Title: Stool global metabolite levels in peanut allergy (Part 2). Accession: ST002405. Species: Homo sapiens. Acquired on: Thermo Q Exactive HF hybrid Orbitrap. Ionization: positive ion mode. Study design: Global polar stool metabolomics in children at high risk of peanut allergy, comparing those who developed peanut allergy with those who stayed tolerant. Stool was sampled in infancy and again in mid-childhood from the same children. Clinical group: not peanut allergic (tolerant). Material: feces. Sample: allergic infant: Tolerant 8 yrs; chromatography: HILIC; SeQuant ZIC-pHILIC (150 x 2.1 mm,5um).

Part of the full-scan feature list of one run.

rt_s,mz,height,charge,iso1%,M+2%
281,344.1702,2.7e5,1,26,-
281,246.1340,2.3e5,-,-,-
281,218.1027,2.3e5,-,-,-
281,280.1181,1.6e5,-,-,-
281,245.0964,1.5e5,-,-,-
281,216.0867,1.1e5,-,-,-
281,220.1185,1.1e5,-,-,-
282,258.1441,3.7e5,-,-,-
282,417.1836,1.7e5,-,-,-
282,349.1491,1.3e5,-,-,-
282,270.0978,1.0e5,-,-,-
283,234.1337,1.7e5,-,-,-
283,270.0961,1.2e5,-,-,-
283,124.0529,1.1e5,-,-,-
285,123.0315,1.7e5,-,-,-
285,128.1074,1.2e5,-,-,-
286,334.1636,4.2e5,1,19,-
286,350.2454,4.0e5,1,21,-
286,140.0710,3.6e5,-,-,-
286,211.1336,2.5e5,-,-,-
286,236.1837,2.4e5,-,-,-
286,305.1853,2.3e5,-,-,-
286,189.0762,2.0e5,-,-,-
286,123.0307,1.9e5,-,-,-
286,200.0561,1.5e5,-,-,-
286,217.0714,1.2e5,-,-,-
287,348.2281,6.4e5,1,22,-
287,303.1716,3.9e5,1,25,-
287,350.2423,3.0e5,1,27,-
287,344.1731,3.0e5,-,-,-
287,191.0455,2.1e5,-,-,-
287,242.1016,1.6e5,-,-,-
287,259.0752,1.3e5,-,-,-
287,249.1896,1.2e5,-,-,-
287,232.1547,1.2e5,-,-,-
287,310.1298,1.1e5,-,-,-
287,127.0507,1.1e5,-,-,-
288,226.1079,6.0e5,1,14,-
288,214.1077,5.2e5,1,13,-
288,213.1237,5.1e5,-,-,-
288,171.0768,5.0e5,-,-,-
288,153.0663,4.2e5,-,-,-
288,211.1082,2.7e5,-,-,-
288,190.0866,2.5e5,-,-,-
288,231.1595,2.4e5,-,-,-
288,230.1027,2.2e5,-,-,-
288,349.1525,1.5e5,-,-,-
288,217.1554,1.2e5,-,-,-
288,201.0762,1.1e5,-,-,-
289,253.1794,5.4e5,-,-,-
289,167.0932,2.2e5,-,-,-
289,97.0403,1.9e5,-,-,-
289,90.0556,1.6e5,-,-,-
289,271.0735,1.3e5,-,-,-
289,114.0554,1.3e5,-,-,-
291,138.0588,1.8e5,-,-,-
291,215.0922,1.4e5,-,-,-
291,224.1290,1.3e5,-,-,-
291,271.0753,1.2e5,-,-,-
292,303.1691,3.0e5,1,33,-
292,222.0759,2.8e5,-,-,-
292,243.1335,2.1e5,-,-,-
292,235.1700,2.0e5,-,-,-
292,217.0706,1.2e5,-,-,-
293,240.1228,1.9e5,-,-,-
293,227.0913,1.2e5,-,-,-
294,242.1033,1.7e5,-,-,-
294,192.1021,1.4e5,-,-,-
294,148.0971,1.3e5,-,-,-
294,288.1918,1.1e5,-,-,-
296,271.1894,2.7e5,-,-,-
296,185.0928,2.0e5,-,-,-
296,259.0758,1.3e5,-,-,-
297,151.0971,1.2e5,-,-,-
297,227.0920,1.2e5,-,-,-
299,254.1023,3.5e5,-,-,-
299,210.0769,1.3e5,-,-,-
300,228.1238,2.1e5,-,-,-
300,145.0976,1.7e5,-,-,-
300,232.1553,1.6e5,-,-,-
300,224.1286,1.5e5,-,-,-
300,161.0925,1.3e5,-,-,-
300,238.1442,1.2e5,-,-,-
301,195.1384,6.5e5,-,-,-
301,135.1172,4.4e5,-,-,-
301,225.1240,3.0e5,-,-,-
301,156.0659,2.9e5,-,-,-
301,273.0960,2.7e5,-,-,-
301,217.1187,2.4e5,-,-,-
301,231.1597,2.4e5,-,-,-
301,273.0980,2.2e5,-,-,-
301,238.1082,2.1e5,-,-,-
301,238.1186,2.0e5,-,-,-
301,130.0867,1.9e5,-,-,-
301,269.1738,1.7e5,-,-,-
301,154.0869,1.7e5,-,-,-
301,152.0710,1.5e5,-,-,-
301,229.1073,1.3e5,-,-,-
301,177.1278,1.3e5,-,-,-
301,170.1180,1.2e5,-,-,-
